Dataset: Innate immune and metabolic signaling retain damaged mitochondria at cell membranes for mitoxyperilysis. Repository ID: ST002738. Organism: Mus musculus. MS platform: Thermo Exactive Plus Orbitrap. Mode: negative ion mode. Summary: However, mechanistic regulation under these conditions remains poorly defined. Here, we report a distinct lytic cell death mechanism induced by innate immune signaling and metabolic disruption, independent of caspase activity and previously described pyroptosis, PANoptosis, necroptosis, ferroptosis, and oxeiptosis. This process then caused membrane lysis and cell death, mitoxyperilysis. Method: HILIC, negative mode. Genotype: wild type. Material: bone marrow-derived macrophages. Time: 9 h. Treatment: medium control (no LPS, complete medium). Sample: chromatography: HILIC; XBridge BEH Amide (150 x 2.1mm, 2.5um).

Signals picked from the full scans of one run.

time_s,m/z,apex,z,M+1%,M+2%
1311,147.9466,4.7e4,-,-,-
1311,730.2597,4.6e4,-,-,-
1311,526.1816,4.2e4,2,55,-
1311,730.7459,3.6e4,-,-,-
1311,563.1609,3.5e4,-,-,-
1311,103.9567,2.7e4,-,-,-
1313,464.1458,7.7e5,2,36,-
1313,544.6795,5.6e5,2,55,-
1313,160.0616,3.7e5,-,-,-
1313,514.6692,1.7e5,2,49,-
1313,485.1507,1.4e5,-,-,-
1313,455.1404,1.4e5,2,30,-
1313,434.1351,1.3e5,-,-,-
1313,100.0404,9.4e4,-,-,-
1313,220.9709,7.7e4,-,-,-
1313,323.0984,6.4e4,-,-,-
1313,184.0615,5.7e4,-,-,-
1313,154.0510,4.8e4,-,-,-
1313,179.0562,3.9e4,-,-,-
1313,167.9834,3.4e4,-,-,-
1316,616.2109,2.0e5,-,-,-
1316,565.6860,2.0e5,-,-,-
1316,535.6741,1.2e5,-,-,-
1316,716.7491,1.1e5,-,-,-
1316,556.6808,1.1e5,-,-,-
1316,201.1357,9.2e4,-,-,-
1316,270.1569,2.8e4,-,-,-
1318,542.2196,3.2e5,-,-,-
1318,242.1509,2.0e5,-,-,-
1321,134.0473,5.2e5,1,3,-
1321,258.1821,2.4e5,-,-,-
1321,394.1832,1.3e5,-,-,-
1321,356.1033,1.2e5,1,13,-
1321,296.0821,8.2e4,1,14,-
1321,625.7081,8.0e4,-,-,-
1323,584.2074,9.8e5,2,43,-
1323,595.6964,1.7e5,2,54,-
1323,515.1607,1.3e5,2,56,-
1323,536.1663,1.2e5,-,-,-
1323,575.1830,7.5e4,-,-,-
